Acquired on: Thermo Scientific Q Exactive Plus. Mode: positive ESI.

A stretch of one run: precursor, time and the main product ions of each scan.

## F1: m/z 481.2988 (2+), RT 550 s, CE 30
n ProductMz Abundance
1 73.0289 100
2 73.0654 6
3 80.0547 12
4 87.0442 18
5 89.0598 100
6 102.0676 15
7 117.0546 5
8 124.0810 6
9 133.0859 58
10 146.0937 5
11 155.0991 5
12 177.1123 19
13 199.1246 7
14 205.1077 6
15 221.1384 15
16 243.1513 8
17 251.6647 5
18 450.2748 14
19 450.7786 7
20 458.7879 13
21 459.2878 7
22 472.7857 6

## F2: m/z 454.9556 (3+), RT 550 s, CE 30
n ProductMz Abundance
1 97.4221 28
2 102.0677 27
3 117.0912 10
4 124.0814 17
5 131.0704 22
6 133.0859 100
7 142.0271 9
8 155.0996 16
9 177.1122 49
10 199.1257 26
11 199.6286 9
12 207.6397 12
13 221.1382 27
14 228.6436 13
15 243.1530 9
16 245.1593 9
17 250.6561 16
18 265.1654 11
19 427.7557 14
20 443.2730 10
21 771.7606 9
22 815.1222 10

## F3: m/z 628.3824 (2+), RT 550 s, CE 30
n ProductMz Abundance
1 87.0442 54
2 89.0598 100
3 97.4251 7
4 102.0676 6
5 103.0390 69
6 117.0911 7
7 129.0545 6
8 131.0703 10
9 133.0859 69
10 147.0653 12
11 177.1123 26
12 191.0915 7
13 199.1255 6
14 207.6387 6
15 221.1385 14
16 229.6525 8
17 251.6649 14
18 273.6781 6
19 610.8651 21
20 611.3671 10
21 619.8707 14
22 628.3841 34

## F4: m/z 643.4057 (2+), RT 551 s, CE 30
n ProductMz Abundance
1 89.0598 100
2 102.0677 8
3 117.0910 4
4 124.0805 7
5 131.0700 7
6 133.0859 78
7 177.1122 30
8 199.1250 6
9 207.6387 6
10 221.1386 14
11 229.6517 7
12 243.1521 5
13 251.6647 11
14 273.6774 7
15 283.1736 5
16 295.6907 4
17 612.8816 14
18 613.3810 6
19 634.8928 15
20 635.3969 7
21 643.4056 12
22 960.5882 5

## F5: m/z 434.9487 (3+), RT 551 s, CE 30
n ProductMz Abundance
1 102.0674 21
2 103.0389 9
3 117.0546 6
4 124.0808 13
5 131.0702 6
6 133.0858 100
7 134.0891 6
8 146.0934 5
9 155.0990 20
10 164.1044 6
11 177.1120 51
12 199.1252 24
13 221.1387 38
14 221.6399 8
15 229.6514 12
16 243.1519 19
17 251.6645 6
18 265.1640 9
19 423.5954 12
20 547.3355 7
21 591.3580 5
22 635.3800 5

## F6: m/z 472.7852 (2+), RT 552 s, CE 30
n ProductMz Abundance
1 73.0289 100
2 73.0654 5
3 80.0547 13
4 87.0441 20
5 89.0598 97
6 97.4238 7
7 101.0598 4
8 102.0675 12
9 117.0549 7
10 117.0912 5
11 120.0809 6
12 124.0805 7
13 131.0703 4
14 133.0859 53
15 146.0937 6
16 155.0988 4
17 177.1129 20
18 199.1254 6
19 205.1069 4
20 221.1384 15
21 243.1510 6
22 450.2771 5

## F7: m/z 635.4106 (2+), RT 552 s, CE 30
n ProductMz Abundance
1 89.0598 100
2 90.0631 5
3 97.4246 4
4 102.0675 6
5 103.0390 8
6 113.0597 4
7 117.0907 5
8 131.0703 6
9 133.0859 79
10 134.0895 4
11 155.0990 4
12 175.0965 5
13 177.1122 30
14 199.1249 6
15 221.1388 12
16 229.6519 5
17 243.1521 5
18 251.6643 4
19 626.8949 9
20 627.3926 5
21 635.4018 14
22 1224.7527 5

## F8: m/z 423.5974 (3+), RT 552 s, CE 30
n ProductMz Abundance
1 89.0597 100
2 90.0631 5
3 97.4235 4
4 102.0675 25
5 117.0907 4
6 124.0812 10
7 131.0702 6
8 133.0858 79
9 134.0892 4
10 146.0937 8
11 155.0989 12
12 164.1046 5
13 175.0966 4
14 177.1120 44
15 178.1148 3
16 199.1252 21
17 221.1384 21
18 243.1518 7
19 265.1656 4
20 283.1746 6
21 503.3049 4
22 591.3607 3

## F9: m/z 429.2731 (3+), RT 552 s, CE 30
n ProductMz Abundance
1 89.0598 100
2 90.0632 4
3 97.4261 6
4 102.0676 24
5 124.0805 10
6 131.0705 6
7 133.0859 87
8 134.0892 5
9 146.0940 6
10 155.0987 14
11 164.1049 4
12 175.0966 4
13 177.1121 44
14 199.1254 18
15 199.6269 4
16 221.1385 24
17 221.6405 4
18 243.1510 10
19 265.1648 5
20 283.1754 6
21 327.2001 4
22 591.3568 4

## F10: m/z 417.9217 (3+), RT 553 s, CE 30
n ProductMz Abundance
1 87.0441 21
2 89.0597 100
3 90.0632 4
4 97.4254 5
5 102.0675 25
6 102.5690 3
7 111.0725 3
8 124.0807 17
9 131.0703 4
10 133.0858 84
11 134.0895 4
12 146.0938 9
13 153.5994 4
14 155.0991 19
15 164.1044 5
16 168.1070 3
17 171.1202 6
18 177.1122 39
19 199.1250 12
20 221.1384 11
21 283.1742 5
22 294.1375 9

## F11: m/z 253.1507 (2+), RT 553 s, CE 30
n ProductMz Abundance
1 55.0549 17
2 60.0813 14
3 69.0704 32
4 81.0700 7
5 83.0858 11
6 85.0285 48
7 87.0263 17
8 88.0393 100
9 95.0856 8
10 98.9843 8
11 136.5781 13
12 155.6042 12
13 162.1124 20
14 162.6119 8
15 166.5800 11
16 171.1201 27
17 208.6270 11
18 274.1649 11
19 302.1958 8
20 316.2120 9
21 384.2743 7
22 418.2623 24

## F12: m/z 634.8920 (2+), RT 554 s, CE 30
n ProductMz Abundance
1 89.0598 100
2 90.0630 3
3 102.0675 9
4 103.0387 5
5 117.0910 5
6 124.0808 5
7 131.0701 6
8 133.0859 83
9 155.0991 4
10 175.0960 4
11 177.1121 31
12 199.1254 10
13 207.6390 5
14 221.1385 20
15 229.6518 8
16 243.1518 9
17 251.6650 7
18 265.1645 4
19 283.1742 3
20 327.2015 3
21 634.8942 4
22 1004.6216 3

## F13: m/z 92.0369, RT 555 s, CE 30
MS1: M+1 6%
n ProductMz Abundance
1 52.0187 30
2 55.3254 10
3 57.2334 10
4 61.4653 12
5 67.7819 100
6 82.3746 10
7 89.0019 18

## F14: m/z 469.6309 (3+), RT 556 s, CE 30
n ProductMz Abundance
1 97.4258 17
2 102.0676 13
3 110.0711 27
4 117.0908 8
5 131.0703 14
6 133.0860 100
7 155.0990 9
8 156.0770 14
9 177.1121 38
10 199.1256 13
11 206.6314 8
12 207.6388 8
13 221.1387 17
14 250.6561 20
15 251.6647 14
16 265.1644 7
17 272.6692 7
18 423.3059 15
19 451.2864 8
20 457.9537 11
21 458.2885 19
22 1334.0670 7

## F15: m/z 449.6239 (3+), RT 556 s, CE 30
n ProductMz Abundance
1 97.4267 6
2 102.0676 25
3 103.0389 6
4 117.0543 7
5 124.0808 10
6 131.0706 8
7 133.0859 100
8 134.0892 5
9 146.0942 6
10 155.0991 12
11 177.1121 52
12 199.1256 19
13 221.1389 33
14 229.6518 7
15 243.1512 11
16 243.6537 5
17 251.6645 7
18 265.1635 6
19 423.5958 5
20 423.9315 6
21 438.2731 7
22 503.3070 6

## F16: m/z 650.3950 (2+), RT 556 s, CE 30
n ProductMz Abundance
1 97.4215 7
2 102.0677 8
3 103.0390 90
4 117.0913 9
5 131.0703 14
6 133.0860 100
7 147.0653 23
8 177.1120 37
9 191.0914 10
10 207.6395 9
11 221.1387 18
12 229.6525 13
13 235.1181 8
14 243.1512 8
15 251.6643 15
16 273.6779 7
17 280.6681 7
18 632.8778 27
19 633.3792 18
20 633.8777 7
21 641.8829 18
22 650.3976 51

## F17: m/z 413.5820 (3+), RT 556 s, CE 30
n ProductMz Abundance
1 87.0441 42
2 89.0597 100
3 102.0675 21
4 103.0389 36
5 103.0753 5
6 109.0570 7
7 117.0909 17
8 124.0808 13
9 129.0543 6
10 131.0702 13
11 133.0858 73
12 155.0996 8
13 164.1042 5
14 175.0964 7
15 175.1327 5
16 177.1119 33
17 199.1252 15
18 221.1380 13
19 235.1169 4
20 243.1506 7
21 283.1753 5
22 397.2793 16

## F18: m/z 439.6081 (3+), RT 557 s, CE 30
n ProductMz Abundance
1 102.0676 21
2 103.0389 48
3 109.0574 10
4 124.0808 11
5 129.0552 7
6 131.0703 22
7 133.0858 100
8 134.0894 8
9 147.0650 13
10 153.0834 8
11 155.0987 7
12 164.1050 6
13 175.0964 10
14 177.1120 48
15 191.0907 7
16 199.1259 14
17 221.1384 19
18 221.6401 7
19 243.1516 8
20 251.6654 7
21 422.2533 20
22 422.5880 12

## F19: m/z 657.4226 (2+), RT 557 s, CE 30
n ProductMz Abundance
1 102.0677 9
2 103.0387 10
3 117.0910 7
4 124.0805 5
5 131.0701 9
6 133.0858 100
7 134.0894 4
8 155.0987 3
9 175.0964 6
10 177.1118 43
11 178.1153 3
12 199.1251 8
13 221.1385 21
14 229.6510 8
15 243.1512 5
16 243.6527 4
17 251.6641 6
18 265.1651 5
19 648.9056 10
20 649.4022 4
21 657.4255 24
22 1268.7664 7

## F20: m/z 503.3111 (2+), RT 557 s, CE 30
n ProductMz Abundance
1 73.0288 100
2 80.0547 11
3 86.0601 8
4 87.0441 20
5 89.0597 100
6 102.0674 14
7 117.0545 6
8 124.0807 9
9 133.0858 64
10 177.1120 23
11 199.1254 7
12 205.1074 5
13 221.1387 11
14 228.1461 6
15 229.6521 8
16 243.1522 6
17 472.2852 5
18 472.7879 5
19 480.8004 11
20 481.2996 6
21 494.8002 6
22 503.3091 7

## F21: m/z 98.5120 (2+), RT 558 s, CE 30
n ProductMz Abundance
1 52.2215 6
2 53.0392 9
3 54.6907 7
4 55.0548 16
5 57.9354 17
6 58.5731 5
7 70.0656 13
8 71.0497 12
9 72.9376 15
10 79.0544 31
11 81.0701 100
12 84.2031 6
13 87.0041 19
14 97.0098 6
15 105.0076 7
16 113.9638 7
17 118.4232 7
18 129.7004 6
19 131.9745 8
20 145.7695 7
21 145.9742 6

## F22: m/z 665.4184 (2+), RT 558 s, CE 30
n ProductMz Abundance
1 102.0675 13
2 117.0911 7
3 124.0806 8
4 131.0701 7
5 133.0858 100
6 134.0891 5
7 155.0987 5
8 175.0963 5
9 177.1120 36
10 199.1252 6
11 207.6385 7
12 221.1386 17
13 229.6515 14
14 243.1520 7
15 251.6650 12
16 265.1642 5
17 273.6777 8
18 656.9055 37
19 657.4083 17
20 665.4199 36
21 960.5964 5
22 1004.6218 5

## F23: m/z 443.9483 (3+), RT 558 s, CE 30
n ProductMz Abundance
1 97.4256 5
2 102.0675 21
3 117.0908 5
4 124.0807 13
5 131.0705 6
6 133.0858 100
7 134.0895 5
8 146.0940 6
9 155.0989 14
10 164.1043 4
11 175.0601 4
12 177.1121 50
13 199.1252 19
14 199.6271 4
15 207.6383 5
16 221.1386 29
17 221.6399 6
18 229.6520 6
19 243.1516 16
20 251.6646 5
21 265.1642 6
22 283.1748 5

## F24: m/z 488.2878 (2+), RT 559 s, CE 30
n ProductMz Abundance
1 68.1369 14
2 73.0289 100
3 80.0548 6
4 87.0442 46
5 89.0598 76
6 97.4210 5
7 97.4270 4
8 103.0390 43
9 103.0753 7
10 109.0572 5
11 117.0546 13
12 131.0703 8
13 133.0859 47
14 147.0651 8
15 175.0957 5
16 177.1117 16
17 205.1070 7
18 221.1386 9
19 287.6750 4
20 465.7775 9
21 466.2788 5
22 488.2907 12

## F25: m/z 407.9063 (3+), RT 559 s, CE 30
n ProductMz Abundance
1 87.0442 46
2 89.0598 100
3 97.4253 21
4 102.0676 31
5 103.0390 43
6 103.0754 8
7 117.0911 10
8 124.0806 19
9 131.0705 9
10 133.0859 71
11 134.0893 6
12 146.0939 11
13 155.0998 15
14 164.1049 7
15 177.1125 33
16 191.0918 5
17 199.1260 10
18 221.1386 11
19 249.1625 6
20 352.2233 16
21 537.2299 6
22 1113.3844 6

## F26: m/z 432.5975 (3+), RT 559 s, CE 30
n ProductMz Abundance
1 90.0629 6
2 97.4251 3
3 102.0675 32
4 102.5693 4
5 111.0727 5
6 117.0911 4
7 124.0807 21
8 131.0703 6
9 133.0859 100
10 133.5878 3
11 134.0894 5
12 146.0939 9
13 155.0989 18
14 164.1044 9
15 175.0966 3
16 177.1123 47
17 177.6143 3
18 199.1253 17
19 199.6268 4
20 221.1388 14
21 239.1492 3
22 283.1765 6

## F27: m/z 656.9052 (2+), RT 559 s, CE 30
n ProductMz Abundance
1 102.0676 8
2 103.0389 5
3 117.0910 7
4 124.0809 5
5 131.0702 7
6 133.0859 100
7 134.0894 4
8 155.0989 5
9 175.0965 4
10 177.1123 39
11 199.1253 11
12 207.6390 6
13 221.1387 18
14 229.6521 12
15 243.1521 8
16 251.6652 7
17 265.1637 5
18 273.6772 5
19 283.1751 5
20 353.2173 4
21 656.9078 4
22 1004.6207 4

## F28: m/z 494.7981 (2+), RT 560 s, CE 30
n ProductMz Abundance
1 73.0289 100
2 73.0653 3
3 80.0548 7
4 87.0442 15
5 89.0598 81
6 90.0630 4
7 97.4238 3
8 102.0676 7
9 117.0546 7
10 117.0910 3
11 124.0806 4
12 131.0705 4
13 133.0859 46
14 177.1123 19
15 199.1254 8
16 205.1071 6
17 221.1387 13
18 229.6514 4
19 243.1513 4
20 249.1327 3
21 283.1759 3
22 472.2869 5

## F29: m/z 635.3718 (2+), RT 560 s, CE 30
n ProductMz Abundance
1 89.0598 100
2 102.0675 7
3 103.0390 77
4 109.0575 5
5 117.0910 5
6 129.0547 5
7 131.0703 11
8 133.0859 72
9 147.0652 11
10 175.0962 6
11 177.1122 28
12 191.0910 8
13 199.1256 5
14 221.1383 14
15 229.6516 6
16 243.1516 7
17 251.6643 7
18 258.6546 6
19 617.8533 12
20 618.3543 8
21 626.8593 9
22 635.3736 32

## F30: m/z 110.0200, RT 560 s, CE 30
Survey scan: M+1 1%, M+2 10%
n ProductMz Abundance
1 52.1479 48
2 53.0883 40
3 83.8072 41
4 96.3725 38
5 97.4212 84
6 97.4276 100
7 105.8668 41
8 107.0074 47

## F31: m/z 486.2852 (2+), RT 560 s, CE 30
n ProductMz Abundance
1 73.0289 80
2 73.0653 4
3 80.0547 16
4 87.0442 19
5 89.0598 100
6 90.0632 4
7 97.4225 4
8 102.0676 13
9 117.0545 6
10 117.0909 4
11 124.0806 9
12 131.0700 5
13 133.0859 63
14 134.0892 3
15 146.0939 6
16 155.0992 11
17 175.0963 3
18 177.1123 35
19 199.1254 15
20 199.6269 3
21 221.1386 16
22 243.1510 3

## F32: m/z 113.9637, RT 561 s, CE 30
n ProductMz Abundance
1 60.9353 20
2 64.8172 19
3 68.1864 100
4 83.8856 22
5 96.7409 20
6 97.4248 61
7 103.0207 21
8 108.1728 24

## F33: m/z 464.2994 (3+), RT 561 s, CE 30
n ProductMz Abundance
1 102.0675 22
2 117.0908 4
3 124.0806 16
4 131.0704 8
5 133.0858 100
6 134.0893 6
7 146.0939 9
8 155.0989 11
9 177.1121 44
10 199.1253 20
11 207.6385 5
12 221.1383 32
13 229.6523 9
14 243.1513 16
15 251.6642 6
16 265.1640 8
17 283.1745 7
18 438.2715 5
19 438.6082 6
20 452.9467 11
21 453.2817 6
22 591.3607 6

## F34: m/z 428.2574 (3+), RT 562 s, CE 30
n ProductMz Abundance
1 89.0598 100
2 90.0632 5
3 102.0676 21
4 103.0390 48
5 103.0753 5
6 124.0807 11
7 129.0548 7
8 131.0702 15
9 133.0859 88
10 146.0939 6
11 147.0652 5
12 155.0990 13
13 164.1045 5
14 175.0964 7
15 177.1122 43
16 191.0914 6
17 199.1253 15
18 221.1389 18
19 228.1282 4
20 243.1525 7
21 283.1750 5
22 348.0811 6

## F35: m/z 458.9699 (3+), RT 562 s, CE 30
n ProductMz Abundance
1 97.4231 6
2 102.0676 19
3 117.0909 5
4 124.0808 9
5 131.0707 7
6 133.0859 100
7 134.0893 5
8 146.0941 6
9 155.0990 8
10 177.1122 45
11 199.1253 16
12 199.6263 5
13 221.1386 22
14 221.6405 5
15 229.6523 8
16 243.1521 12
17 251.6641 6
18 265.1641 5
19 283.1747 4
20 656.9086 9
21 657.4048 7
22 665.4166 11

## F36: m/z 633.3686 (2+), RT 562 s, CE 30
n ProductMz Abundance
1 89.0598 100
2 102.0677 12
3 103.0390 65
4 103.0754 4
5 109.0572 3
6 113.0598 5
7 117.0910 7
8 124.0806 8
9 129.0547 4
10 131.0705 10
11 133.0859 81
12 147.0656 4
13 155.0990 7
14 175.0965 7
15 177.1122 41
16 191.0916 4
17 199.1251 15
18 221.1385 20
19 235.1180 5
20 243.1515 8
21 265.1654 4
22 283.1755 5

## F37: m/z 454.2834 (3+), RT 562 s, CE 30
n ProductMz Abundance
1 102.0676 17
2 103.0390 63
3 109.0574 11
4 124.0807 11
5 129.0547 10
6 131.0701 18
7 133.0859 100
8 134.0894 7
9 146.0940 7
10 147.0655 14
11 153.0836 10
12 155.0990 11
13 175.0964 11
14 177.1122 47
15 191.0913 8
16 199.1258 17
17 221.1387 21
18 229.6521 7
19 243.1520 8
20 251.6653 7
21 436.9295 18
22 437.2602 14

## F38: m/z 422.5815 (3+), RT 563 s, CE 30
n ProductMz Abundance
1 89.0597 100
2 90.0631 4
3 102.0675 27
4 103.0389 44
5 103.0753 7
6 109.0573 4
7 117.0908 4
8 124.0806 23
9 129.0545 6
10 131.0702 13
11 133.0858 81
12 134.0892 5
13 146.0937 13
14 155.0991 15
15 164.1048 4
16 168.1071 5
17 175.0967 6
18 177.1122 34
19 199.1256 13
20 221.1389 13
21 283.1754 4
22 301.1552 4

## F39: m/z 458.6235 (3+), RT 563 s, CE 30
n ProductMz Abundance
1 102.0675 14
2 117.0905 5
3 124.0807 12
4 131.0699 7
5 133.0858 100
6 134.0891 5
7 146.0938 7
8 155.0989 10
9 175.0966 6
10 177.1121 47
11 199.1251 16
12 207.6391 5
13 221.1385 29
14 221.6404 4
15 229.6515 8
16 243.1520 13
17 251.6649 9
18 265.1640 6
19 283.1749 4
20 591.3588 5
21 635.3839 4
22 696.4333 4

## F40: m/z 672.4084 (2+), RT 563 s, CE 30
n ProductMz Abundance
1 102.0675 8
2 103.0390 85
3 109.0571 6
4 117.0909 10
5 129.0544 6
6 131.0702 15
7 133.0859 100
8 147.0653 18
9 175.0970 7
10 177.1122 31
11 191.0915 14
12 221.1384 18
13 229.6521 13
14 235.1179 6
15 243.1515 9
16 251.6648 12
17 273.6782 8
18 654.8911 34
19 655.3950 17
20 663.8953 15
21 664.3967 7
22 672.4094 69

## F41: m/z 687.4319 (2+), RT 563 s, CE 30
n ProductMz Abundance
1 102.0674 12
2 113.0598 4
3 117.0911 7
4 124.0808 7
5 131.0702 8
6 133.0859 100
7 155.0988 6
8 175.0963 5
9 177.1122 40
10 199.1257 4
11 207.6388 6
12 221.1386 18
13 229.6516 13
14 243.1514 6
15 251.6646 12
16 273.6778 9
17 295.6913 4
18 670.4080 4
19 678.9198 37
20 679.4208 21
21 687.4329 44
22 1048.6488 6

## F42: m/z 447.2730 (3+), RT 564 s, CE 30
n ProductMz Abundance
1 102.0675 26
2 111.0729 5
3 117.0910 4
4 124.0806 21
5 131.0703 6
6 133.0858 100
7 134.0895 4
8 144.5942 3
9 146.0938 12
10 153.5992 3
11 155.0991 21
12 155.6004 3
13 164.1045 9
14 168.1072 5
15 177.1121 50
16 177.6138 3
17 199.1251 16
18 221.1385 17
19 239.1482 3
20 243.1512 5
21 283.1757 6
22 327.2014 3

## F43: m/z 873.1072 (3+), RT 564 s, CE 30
n ProductMz Abundance
1 197.1291 21
2 212.1034 20
3 253.1183 100
4 271.1750 21
5 292.1298 27
6 789.0754 26
7 789.4034 25
8 789.7340 23
9 818.0854 26
10 818.4086 25
11 818.7510 20
12 882.9391 23
13 883.4417 22
14 980.9954 41
15 981.5096 25
16 982.0049 20
17 1126.5599 47
18 1127.0613 48
19 1127.5647 48
20 1183.1094 42
21 1183.6035 26
22 1184.1056 43

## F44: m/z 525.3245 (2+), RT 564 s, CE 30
n ProductMz Abundance
1 73.0288 100
2 80.0547 11
3 87.0441 21
4 89.0597 95
5 102.0675 14
6 117.0544 6
7 124.0807 9
8 133.0858 59
9 146.0940 5
10 177.1120 23
11 199.1253 8
12 205.1070 7
13 207.6384 5
14 221.1386 13
15 229.6516 8
16 243.1517 8
17 251.6648 6
18 494.3006 7
19 502.8145 13
20 503.3178 7
21 516.8141 9
22 525.3257 7

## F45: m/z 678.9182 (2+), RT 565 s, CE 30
n ProductMz Abundance
1 102.0676 9
2 103.0390 6
3 113.0596 4
4 117.0910 7
5 124.0807 6
6 131.0702 7
7 133.0858 100
8 155.0990 5
9 175.0963 6
10 177.1121 41
11 199.1255 11
12 207.6388 7
13 221.1387 24
14 229.6517 9
15 243.1515 11
16 251.6645 9
17 265.1643 6
18 273.6778 5
19 283.1750 5
20 327.2027 4
21 1004.6213 4
22 1092.6724 4

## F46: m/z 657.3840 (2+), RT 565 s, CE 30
n ProductMz Abundance
1 102.0678 6
2 103.0390 100
3 117.0912 8
4 131.0704 15
5 133.0859 87
6 134.0892 6
7 147.0652 17
8 175.0962 10
9 177.1123 31
10 191.0912 10
11 199.1254 7
12 221.1387 16
13 235.1175 8
14 236.6420 5
15 243.1513 6
16 251.6645 7
17 258.6536 6
18 302.6815 5
19 639.8668 17
20 640.3681 9
21 648.8756 11
22 657.3877 46

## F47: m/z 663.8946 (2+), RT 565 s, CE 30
n ProductMz Abundance
1 102.0676 10
2 103.0390 84
3 103.0753 8
4 113.0598 5
5 117.0912 8
6 129.0546 5
7 131.0706 15
8 133.0860 100
9 146.0941 5
10 147.0654 9
11 175.0966 6
12 177.1123 38
13 191.0911 9
14 199.1252 10
15 207.6385 7
16 221.1389 23
17 229.6516 13
18 235.1181 6
19 236.6407 5
20 243.1515 12
21 251.6645 7
22 258.6544 6

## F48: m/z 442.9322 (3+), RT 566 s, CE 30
n ProductMz Abundance
1 97.4235 6
2 102.0676 25
3 103.0390 53
4 109.0574 8
5 124.0806 18
6 129.0547 8
7 131.0703 13
8 133.0859 100
9 134.0896 5
10 146.0940 8
11 147.0650 5
12 155.0992 14
13 164.1044 5
14 175.0970 7
15 177.1122 56
16 191.0912 6
17 199.1253 18
18 221.1387 20
19 235.1176 5
20 243.1528 7
21 265.1648 6
22 283.1750 6

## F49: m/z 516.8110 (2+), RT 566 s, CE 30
n ProductMz Abundance
1 73.0289 100
2 73.0654 3
3 80.0546 6
4 87.0442 18
5 89.0598 93
6 90.0632 3
7 102.0675 5
8 117.0547 8
9 117.0910 4
10 124.0806 7
11 131.0704 4
12 133.0859 57
13 155.0991 5
14 177.1121 22
15 199.1255 6
16 205.1070 6
17 221.1389 14
18 229.6517 5
19 243.1518 5
20 243.6504 3
21 265.1673 4
22 494.2995 4

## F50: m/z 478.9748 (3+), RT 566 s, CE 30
n ProductMz Abundance
1 102.0675 26
2 103.0390 5
3 117.0911 5
4 124.0806 12
5 131.0705 8
6 133.0859 100
7 146.0940 6
8 155.0991 13
9 177.1123 47
10 199.1255 17
11 207.6388 6
12 221.1388 26
13 221.6399 5
14 229.6522 9
15 243.1515 15
16 251.6649 9
17 265.1649 11
18 283.1752 5
19 452.9489 12
20 467.6225 8
21 467.9574 7
22 591.3600 6

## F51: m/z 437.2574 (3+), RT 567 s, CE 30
n ProductMz Abundance
1 97.4249 4
2 102.0676 35
3 103.0390 51
4 103.0755 4
5 109.0573 10
6 117.0913 6
7 124.0808 19
8 129.0546 7
9 131.0701 16
10 133.0859 100
11 146.0936 12
12 147.0651 6
13 153.0838 5
14 155.0993 16
15 168.1068 6
16 175.0968 6
17 177.1122 53
18 199.1255 17
19 221.1387 15
20 235.1173 4
21 243.1516 4
22 283.1756 7

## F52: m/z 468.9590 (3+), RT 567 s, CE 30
n ProductMz Abundance
1 97.4241 8
2 102.0674 21
3 103.0389 49
4 124.0808 11
5 129.0544 11
6 131.0702 18
7 133.0858 100
8 146.0937 8
9 147.0653 14
10 155.0985 9
11 175.0966 9
12 177.1122 45
13 191.0909 9
14 199.1250 15
15 221.1382 27
16 229.6523 9
17 243.1512 12
18 343.1663 17
19 344.1696 52
20 451.6047 17
21 451.9412 13
22 457.6129 8

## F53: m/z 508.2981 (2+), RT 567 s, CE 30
n ProductMz Abundance
1 73.0289 85
2 73.0653 4
3 80.0547 17
4 87.0442 24
5 89.0598 100
6 90.0632 3
7 97.4248 4
8 102.0676 15
9 117.0543 5
10 124.0806 7
11 131.0705 5
12 133.0859 67
13 134.0892 4
14 146.0935 5
15 155.0991 10
16 164.1046 5
17 177.1122 39
18 199.1256 17
19 221.1385 17
20 243.1523 7
21 265.1640 3
22 283.1752 4

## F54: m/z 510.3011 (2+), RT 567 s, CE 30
n ProductMz Abundance
1 73.0289 100
2 80.0548 5
3 87.0441 33
4 89.0598 76
5 103.0389 40
6 103.0752 4
7 117.0545 19
8 131.0703 9
9 133.0858 44
10 147.0651 5
11 175.0605 5
12 177.1121 15
13 191.0916 4
14 205.1075 6
15 221.1384 6
16 221.6358 5
17 265.6624 6
18 479.2779 4
19 487.7920 5
20 488.2932 5
21 501.7870 6
22 510.2963 16

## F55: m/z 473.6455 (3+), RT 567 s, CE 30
n ProductMz Abundance
1 102.0676 22
2 117.0908 5
3 124.0806 13
4 131.0704 7
5 133.0859 100
6 134.0893 6
7 146.0938 7
8 155.0991 13
9 177.1123 50
10 199.1254 20
11 207.6384 6
12 221.1388 28
13 221.6404 4
14 229.6523 8
15 243.1516 17
16 251.6650 5
17 265.1664 8
18 273.6786 5
19 283.1749 6
20 679.4217 6
21 687.4288 7
22 687.9319 5

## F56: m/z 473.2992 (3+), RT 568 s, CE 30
n ProductMz Abundance
1 102.0676 19
2 103.0391 6
3 117.0911 5
4 124.0807 15
5 131.0707 8
6 133.0860 100
7 134.0893 5
8 146.0937 8
9 155.0990 11
10 164.1049 5
11 168.1067 5
12 177.1123 52
13 199.1253 20
14 221.1386 29
15 221.6401 6
16 229.6516 6
17 243.1521 11
18 251.6645 8
19 265.1658 8
20 283.1749 5
21 679.4157 5
22 687.4333 5

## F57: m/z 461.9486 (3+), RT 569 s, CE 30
n ProductMz Abundance
1 102.0675 26
2 102.5692 3
3 103.0389 4
4 117.0912 5
5 124.0806 16
6 131.0702 8
7 133.0859 100
8 134.0889 5
9 146.0938 10
10 153.5995 4
11 155.0990 21
12 164.1047 8
13 168.1069 5
14 175.0964 3
15 177.1122 54
16 177.6133 4
17 178.1150 3
18 199.1253 19
19 199.6267 4
20 221.1387 21
21 243.1518 6
22 283.1750 6

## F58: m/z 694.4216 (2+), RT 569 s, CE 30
n ProductMz Abundance
1 102.0675 11
2 103.0389 84
3 117.0910 10
4 131.0701 16
5 133.0858 95
6 147.0652 21
7 175.0967 7
8 177.1121 39
9 191.0913 12
10 199.1254 7
11 207.6380 9
12 221.1382 19
13 229.6516 15
14 243.1521 10
15 251.6648 13
16 273.6773 10
17 280.6679 8
18 676.9038 45
19 677.4036 27
20 685.9077 19
21 686.4115 11
22 694.4219 100

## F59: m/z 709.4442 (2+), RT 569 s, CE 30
n ProductMz Abundance
1 102.0676 11
2 117.0911 8
3 124.0806 7
4 131.0703 8
5 133.0858 100
6 175.0961 6
7 177.1121 35
8 199.1253 6
9 207.6380 7
10 221.1386 16
11 229.6521 11
12 243.1523 7
13 251.6653 11
14 265.1651 6
15 273.6778 7
16 283.1761 5
17 295.6913 5
18 592.3223 7
19 692.4212 6
20 700.9319 41
21 701.4331 23
22 709.4463 58

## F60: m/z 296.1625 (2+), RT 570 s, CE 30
n ProductMz Abundance
1 59.0498 9
2 67.9817 9
3 67.9857 4
4 87.0441 12
5 96.0809 6
6 97.4212 4
7 97.4277 4
8 110.0601 13
9 124.0757 100
10 125.0836 67
11 126.0913 7
12 164.0706 8
13 224.6158 6
14 233.6210 4
15 283.1425 3
16 285.1596 9
17 296.1630 20
18 343.1655 67
19 344.1719 31
20 345.1758 6
21 467.2415 6
22 468.2509 8

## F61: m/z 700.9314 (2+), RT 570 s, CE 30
n ProductMz Abundance
1 102.0675 12
2 117.0910 8
3 124.0805 5
4 131.0703 8
5 133.0858 100
6 134.0893 4
7 155.0991 6
8 175.0967 5
9 177.1121 36
10 199.1253 10
11 207.6387 6
12 221.1386 22
13 229.6516 13
14 243.1515 10
15 251.6648 9
16 265.1644 5
17 273.6762 5
18 283.1753 4
19 353.2169 4
20 397.2441 4
21 1048.6458 4
22 1136.7102 4

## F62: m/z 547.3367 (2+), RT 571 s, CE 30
n ProductMz Abundance
1 80.0548 9
2 87.0443 17
3 89.0598 100
4 102.0675 13
5 117.0910 5
6 124.0806 9
7 131.0702 5
8 133.0859 61
9 177.1122 26
10 199.1254 5
11 205.1070 6
12 207.6380 5
13 221.1389 11
14 229.6518 7
15 243.1517 5
16 251.6649 7
17 516.3126 4
18 524.8278 13
19 525.3297 4
20 538.8276 6
21 539.3312 4
22 547.3388 15

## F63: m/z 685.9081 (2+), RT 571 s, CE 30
n ProductMz Abundance
1 102.0676 9
2 103.0390 87
3 113.0598 7
4 117.0910 9
5 131.0701 14
6 133.0859 100
7 147.0650 14
8 175.0966 6
9 177.1123 40
10 191.0917 6
11 199.1256 10
12 207.6385 6
13 221.1390 24
14 229.6524 12
15 235.1186 7
16 243.1524 12
17 251.6649 9
18 265.1651 7
19 273.6770 5
20 425.0815 7
21 640.2344 7
22 658.2422 7
